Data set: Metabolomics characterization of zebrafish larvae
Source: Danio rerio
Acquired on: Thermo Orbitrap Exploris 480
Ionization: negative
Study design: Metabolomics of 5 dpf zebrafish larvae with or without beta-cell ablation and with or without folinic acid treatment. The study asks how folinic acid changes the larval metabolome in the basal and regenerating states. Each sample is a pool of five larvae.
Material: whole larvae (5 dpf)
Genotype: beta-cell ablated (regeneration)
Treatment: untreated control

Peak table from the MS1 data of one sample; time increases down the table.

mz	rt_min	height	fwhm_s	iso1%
301.130	2.84	6.2e4	4	-
213.077	2.84	6.1e4	8	-
200.999	2.84	5.7e4	3	-
529.786	2.85	4.7e5	4	-
359.092	2.85	4.6e5	3	-
97.030	2.85	4.3e5	5	-
589.338	2.85	3.2e5	3	35
342.141	2.85	2.8e5	4	39
529.285	2.85	2.4e5	5	-
157.051	2.85	2.0e5	7	-
358.670	2.85	1.7e5	4	49
252.091	2.85	1.1e5	3	-
417.213	2.85	7.7e4	5	-
267.056	2.86	3.4e5	4	-
113.024	2.86	2.7e5	60	-
282.081	2.86	2.2e5	4	-
301.636	2.86	2.0e5	5	-
192.067	2.86	1.4e5	6	-
220.065	2.86	1.2e5	5	-
230.013	2.86	1.0e5	4	-
189.113	2.86	8.3e4	3	-
233.103	2.86	5.8e4	3	-
123.902	2.87	5.2e5	14	-
85.030	2.87	4.7e5	10	-
284.944	2.87	4.7e5	5	12
206.082	2.87	3.1e5	4	-
266.015	2.87	2.9e5	35	-
75.009	2.87	2.2e5	8	-
239.093	2.87	2.2e5	5	-
319.176	2.87	1.8e5	10	-
103.004	2.87	1.7e5	11	-
202.108	2.87	1.5e5	4	-
375.142	2.87	1.4e5	3	-
282.946	2.89	6.0e5	5	-
514.284	2.89	5.9e5	4	25
537.331	2.89	5.6e5	3	24
568.268	2.89	5.2e5	4	44
643.289	2.89	4.5e5	3	29
79.030	2.89	4.3e5	11	-
599.320	2.89	4.3e5	3	53
493.245	2.89	4.1e5	3	29
308.117	2.89	3.9e5	4	-
489.180	2.89	3.8e5	3	22
571.289	2.89	3.2e5	3	-
595.289	2.89	2.8e5	3	-
261.134	2.89	2.7e5	8	-
171.066	2.89	2.7e5	4	-
446.139	2.89	2.6e5	4	-
760.513	2.89	2.6e5	18	-
540.330	2.89	2.2e5	4	-
276.074	2.89	2.0e5	3	-
535.315	2.89	2.0e5	3	-
163.025	2.89	1.9e5	4	-
487.082	2.89	1.9e5	3	-
522.284	2.89	1.9e5	3	-
276.629	2.89	1.9e5	3	-
160.025	2.89	1.9e5	3	-
605.334	2.89	1.6e5	7	55
283.636	2.89	1.6e5	3	-
306.055	2.89	1.4e5	3	-
585.330	2.89	1.3e5	3	-
313.120	2.89	1.3e5	5	-
307.031	2.89	1.2e5	3	-
403.197	2.89	1.2e5	4	-
397.114	2.89	1.2e5	3	-
554.347	2.89	1.2e5	3	-
167.108	2.89	1.2e5	4	-
595.385	2.89	1.1e5	5	-
554.288	2.89	1.1e5	3	-
177.040	2.89	1.1e5	3	-
602.302	2.89	1.1e5	5	-
162.023	2.89	1.1e5	9	-
345.165	2.89	1.1e5	3	-
443.092	2.89	1.0e5	4	-
566.346	2.89	1.0e5	5	-
290.644	2.89	9.7e4	3	-
299.620	2.89	9.6e4	3	-
403.140	2.89	9.3e4	3	-
212.039	2.89	9.1e4	3	-
379.999	2.89	8.3e4	3	-
206.046	2.89	8.1e4	3	-
526.258	2.89	8.0e4	3	-
177.063	2.89	6.8e4	3	-
137.024	2.89	6.6e4	11	-
441.213	2.89	5.9e4	4	-
172.007	2.90	6.6e5	3	-
287.143	2.90	5.9e5	5	22
881.517	2.90	5.5e5	3	52
327.233	2.90	5.2e5	3	-
266.103	2.90	4.6e5	3	-
228.034	2.90	4.6e5	4	-
461.114	2.90	4.3e5	5	21
104.025	2.90	3.7e5	54	-
586.314	2.90	3.7e5	3	35
878.497	2.90	3.5e5	3	-
607.349	2.90	3.3e5	4	44
95.025	2.90	3.2e5	38	-
806.498	2.90	3.1e5	3	-
475.164	2.90	3.1e5	3	26
242.176	2.90	3.0e5	5	-
611.380	2.90	3.0e5	3	-
356.098	2.90	3.0e5	3	-
563.347	2.90	2.7e5	3	-
597.305	2.90	2.6e5	3	-
248.096	2.90	2.4e5	4	-
459.098	2.90	2.2e5	4	-
632.347	2.90	2.1e5	3	36
564.328	2.90	2.1e5	4	38
459.141	2.90	1.8e5	4	-
352.154	2.90	1.6e5	4	34
277.122	2.90	1.5e5	3	-
333.174	2.90	1.5e5	3	-
344.156	2.90	1.4e5	5	-
591.318	2.90	1.4e5	4	42
578.346	2.90	1.4e5	3	-
321.192	2.90	1.3e5	5	-
361.187	2.90	1.3e5	5	-
215.050	2.90	1.0e5	3	-
432.677	2.90	1.0e5	3	-
452.278	2.90	9.9e4	5	-
146.926	2.90	9.7e4	13	-
96.960	2.90	9.5e4	6	-
297.243	2.90	9.1e4	9	-
741.902	2.90	8.7e4	4	100
348.157	2.90	8.6e4	3	-
180.034	2.90	8.5e4	4	-
77.015	2.90	7.8e4	35	-
433.245	2.90	7.7e4	3	-
810.526	2.90	6.5e4	29	-
304.122	2.90	5.6e4	5	-
88.004	2.91	4.8e5	64	-
480.239	2.91	1.9e5	6	47
467.231	2.91	1.0e5	5	50
745.383	2.91	1.0e5	3	-
158.082	2.91	8.2e4	16	-
164.896	2.91	6.5e4	27	-
481.247	2.92	2.1e5	6	61
161.894	2.92	7.4e4	23	-
372.130	2.93	6.0e5	9	18
90.019	2.93	2.3e5	3	-
96.970	2.93	1.8e5	25	-
720.897	2.93	9.0e4	5	83
230.071	2.93	7.7e4	9	-
224.057	2.93	6.0e4	3	-
362.101	2.94	3.7e5	8	17
386.146	2.94	2.3e5	7	-
134.061	2.94	2.3e5	12	-
257.049	2.94	1.6e5	16	-
114.936	2.94	6.9e4	8	-
343.206	2.95	2.1e5	4	18
278.090	2.95	1.9e5	16	-
214.028	2.95	9.8e4	14	-
184.036	2.95	9.5e4	10	-
106.986	2.95	7.4e4	44	-
282.010	2.95	5.9e4	13	-
170.021	2.97	5.8e5	19	-
117.056	2.97	1.9e5	4	-
104.043	2.97	1.7e5	65	15
246.038	2.97	1.5e5	10	-
237.871	2.97	6.6e4	23	-
277.976	2.97	6.2e4	8	-
158.893	2.97	6.0e4	16	-
357.109	2.98	7.4e4	10	-
141.019	2.99	2.6e5	6	-
178.061	2.99	8.4e4	8	-
332.045	3.00	5.2e5	12	15
109.986	3.00	1.5e5	42	-
200.129	3.00	9.4e4	12	-
216.024	3.00	6.6e4	20	-
181.122	3.01	1.6e5	10	-
786.529	3.01	1.2e5	17	44
102.020	3.01	1.1e5	39	-
848.544	3.01	1.0e5	14	63
270.008	3.01	1.0e5	20	-
302.034	3.01	9.6e4	8	-
321.046	3.01	7.2e4	12	-
328.045	3.01	6.1e4	25	-
85.030	3.02	4.5e5	5	7
744.518	3.02	3.3e5	14	45
837.545	3.02	2.8e5	29	31
389.055	3.02	2.6e5	24	-
862.558	3.02	2.5e5	29	-
172.098	3.02	2.5e5	17	-
194.906	3.02	1.5e5	23	-
100.934	3.02	1.2e5	36	-
288.929	3.02	1.1e5	23	-
888.567	3.02	8.0e4	18	-
203.092	3.02	6.4e4	29	-
140.047	3.02	5.7e4	15	-
861.549	3.03	2.7e5	20	-
286.003	3.03	1.6e5	21	-
117.056	3.06	4.6e5	6	-
224.060	3.06	2.6e5	18	-
99.009	3.06	1.7e5	7	-
87.045	3.06	1.4e5	19	-
308.062	3.06	1.2e5	25	-
159.066	3.06	8.5e4	20	-
178.060	3.06	6.1e4	6	-
273.128	3.07	3.6e5	19	15
240.871	3.07	8.6e4	32	-
173.009	3.07	8.4e4	29	-
291.018	3.07	6.9e4	14	-
277.156	3.09	2.7e5	7	15
119.017	3.09	6.5e4	35	-
236.953	3.09	5.9e4	16	-
294.082	3.10	1.8e5	19	-
165.023	3.10	1.2e5	34	-
284.934	3.10	1.2e5	22	-
87.009	3.11	6.6e5	26	5
248.005	3.11	1.2e5	36	-
179.038	3.11	8.8e4	36	-
94.981	3.13	2.9e5	3	-
313.079	3.13	1.4e5	19	-
124.002	3.13	1.2e5	27	-
325.311	3.14	1.0e5	18	-
229.029	3.14	7.7e4	16	-
117.056	3.15	6.1e5	5	-
95.025	3.15	2.6e5	23	-
371.044	3.15	8.5e4	21	-
165.041	3.15	7.1e4	21	-
117.046	3.17	2.0e5	42	-
94.981	3.18	6.1e5	3	-
164.035	3.19	1.6e5	22	-
280.086	3.19	9.7e4	18	-
144.923	3.19	9.4e4	35	-
305.052	3.21	7.9e4	26	-
85.030	3.22	4.5e5	3	-
137.986	3.22	8.3e4	40	-
403.070	3.22	7.6e4	22	-
174.982	3.22	7.1e4	53	-
371.026	3.22	6.6e4	27	-
160.935	3.23	8.3e4	42	-
238.870	3.23	6.4e4	32	-
140.986	3.24	4.0e5	36	-
117.929	3.24	1.2e5	34	-
172.993	3.24	5.8e4	18	-
302.945	3.25	6.4e4	29	-
85.029	3.26	4.6e5	3	-
299.008	3.26	4.6e5	15	9
190.055	3.26	3.4e5	27	-
280.031	3.26	2.5e5	32	13
331.035	3.26	2.2e5	15	-
280.997	3.26	1.8e5	16	-
863.564	3.26	1.6e5	25	-
313.024	3.26	1.0e5	14	-
421.081	3.26	8.6e4	32	-
228.945	3.26	8.5e4	23	-
318.940	3.26	5.9e4	23	-
146.908	3.26	5.6e4	31	-
162.982	3.27	5.7e4	40	-
196.994	3.38	6.7e4	5	-
395.047	3.38	5.9e4	15	-
85.030	3.39	5.6e5	7	-
141.019	3.39	3.9e5	46	-
172.958	3.39	3.9e5	3	-
132.046	3.39	3.1e5	15	-
199.025	3.39	2.7e5	26	9
97.030	3.39	2.2e5	18	-
311.296	3.39	1.6e5	15	19
232.925	3.39	1.5e5	3	-
197.032	3.39	1.5e5	18	-
320.956	3.39	1.4e5	29	-
775.550	3.39	1.3e5	18	47
352.013	3.39	1.2e5	16	24
626.346	3.39	1.1e5	13	-
260.041	3.39	1.0e5	21	-
348.076	3.39	9.6e4	9	-
315.003	3.39	8.7e4	3	-
470.130	3.39	8.2e4	14	-
173.082	3.39	8.2e4	33	-
321.083	3.39	8.1e4	32	-
105.038	3.39	7.5e4	32	-
323.019	3.39	7.0e4	29	-
218.963	3.39	6.9e4	3	-
188.952	3.39	6.7e4	35	-
864.569	3.39	6.4e4	20	-
339.327	3.39	6.4e4	17	-
405.050	3.39	5.9e4	3	-
79.030	3.40	4.8e5	4	-
829.608	3.40	1.4e5	25	-
298.042	3.40	1.4e5	32	-
832.608	3.40	6.9e4	31	62
335.098	3.40	6.6e4	24	-
176.039	3.40	6.3e4	23	-
282.252	3.40	6.3e4	10	-
106.041	3.43	2.2e5	32	-
134.036	3.43	5.7e4	12	-
79.030	3.46	4.2e5	4	-
788.545	3.47	3.5e5	18	50
566.346	3.47	1.4e5	13	42
830.611	3.47	7.0e4	20	-
99.009	3.48	5.2e5	9	-
85.030	3.48	4.1e5	47	-
609.331	3.48	3.3e5	16	40
102.957	3.48	5.8e4	7	-
563.347	3.49	2.7e5	11	-
580.362	3.49	8.1e4	7	-
88.004	3.50	4.3e5	10	-
153.869	3.50	1.5e5	18	-
438.104	3.50	8.8e4	14	-
103.015	3.51	9.7e4	40	-
94.925	3.52	2.3e5	3	-
169.834	3.54	3.1e5	19	-
272.026	3.54	1.3e5	33	-
214.028	3.54	1.3e5	11	-
564.352	3.54	8.4e4	10	-
288.909	3.54	5.7e4	20	-
117.019	3.55	1.6e5	24	-
222.983	3.55	1.4e5	26	-
96.922	3.55	7.7e4	27	-
196.029	3.55	6.5e4	12	-
252.105	3.55	5.8e4	20	-
220.986	3.56	3.8e5	31	-
129.019	3.56	2.7e5	44	-
132.900	3.56	1.7e5	19	-
268.023	3.56	9.1e4	32	-
295.052	3.56	7.7e4	18	-
158.871	3.56	5.9e4	18	-
279.039	3.56	5.8e4	38	-
273.020	3.57	4.4e5	37	-
215.129	3.57	3.3e5	20	17
71.014	3.57	8.8e4	31	-
250.982	3.57	7.7e4	13	-
94.925	3.58	3.6e5	5	-
269.007	3.58	2.6e5	36	-
167.837	3.58	2.6e5	16	-
221.030	3.58	2.3e5	22	-
293.055	3.58	2.2e5	18	-
166.018	3.58	1.8e5	12	-
160.868	3.58	5.9e4	16	-
316.167	3.58	5.7e4	9	-
116.929	3.60	5.1e5	10	-
99.009	3.62	6.4e5	4	9
258.054	3.64	4.4e5	30	-
171.832	3.64	1.6e5	18	-
271.004	3.64	9.2e4	23	-
132.946	3.64	7.3e4	24	-
135.895	3.65	3.6e5	39	-
88.004	3.65	3.5e5	7	-
218.970	3.65	1.5e5	19	-
137.892	3.65	1.2e5	39	-
254.045	3.65	1.1e5	24	-
861.503	3.65	8.0e4	15	-
315.075	3.65	6.3e4	18	-
240.000	3.66	2.6e5	32	20
372.304	3.66	1.5e5	19	33
193.035	3.66	1.4e5	3	-
179.860	3.69	7.8e4	21	-
220.971	3.69	6.5e4	10	-
450.299	3.69	5.7e4	10	-
554.302	3.71	5.4e5	14	27
584.349	3.71	5.0e5	9	27
524.278	3.71	4.5e5	15	35
254.015	3.71	2.6e5	34	-
576.286	3.71	1.8e5	10	33
194.906	3.71	1.7e5	12	-
860.500	3.71	1.4e5	15	-
302.066	3.71	8.0e4	6	-
564.351	3.71	7.6e4	7	-
259.057	3.71	7.6e4	22	-
178.087	3.71	6.3e4	33	-
562.336	3.71	5.9e4	11	-
591.378	3.71	5.6e4	8	-
257.064	3.72	1.2e5	22	-
464.315	3.72	1.0e5	10	-
332.059	3.72	9.4e4	16	-
277.060	3.73	1.8e5	27	-
234.063	3.73	1.6e5	24	-
277.007	3.73	1.1e5	24	-
274.023	3.73	7.0e4	16	-
526.292	3.73	6.2e4	12	-
374.301	3.73	5.9e4	22	-
135.043	3.74	6.4e4	8	-
202.067	3.74	5.9e4	11	-
837.505	3.76	7.8e4	4	150
568.362	3.76	7.0e4	7	-
250.996	3.76	6.2e4	34	-
696.664	3.76	6.0e4	7	-
224.999	3.76	6.0e4	39	-
542.302	3.76	5.9e4	9	-
544.318	3.77	4.1e5	10	21
183.007	3.77	3.8e5	24	-
565.362	3.77	2.0e5	9	27
824.578	3.77	7.7e4	27	-
862.502	3.77	7.3e4	15	-
582.378	3.79	7.2e4	7	-
572.349	3.79	6.8e4	11	-
94.991	3.80	9.3e4	11	-
217.028	3.80	7.7e4	29	-
132.868	3.83	5.7e5	5	-
208.935	3.83	4.9e5	27	-
94.925	3.83	4.7e5	16	-
173.004	3.83	4.0e5	36	-
134.865	3.83	3.8e5	16	-
80.975	3.83	3.4e5	18	-
358.017	3.83	2.2e5	16	18
210.932	3.83	2.1e5	26	-
82.972	3.83	1.9e5	18	-
70.946	3.83	1.9e5	7	-
136.863	3.83	1.7e5	5	-
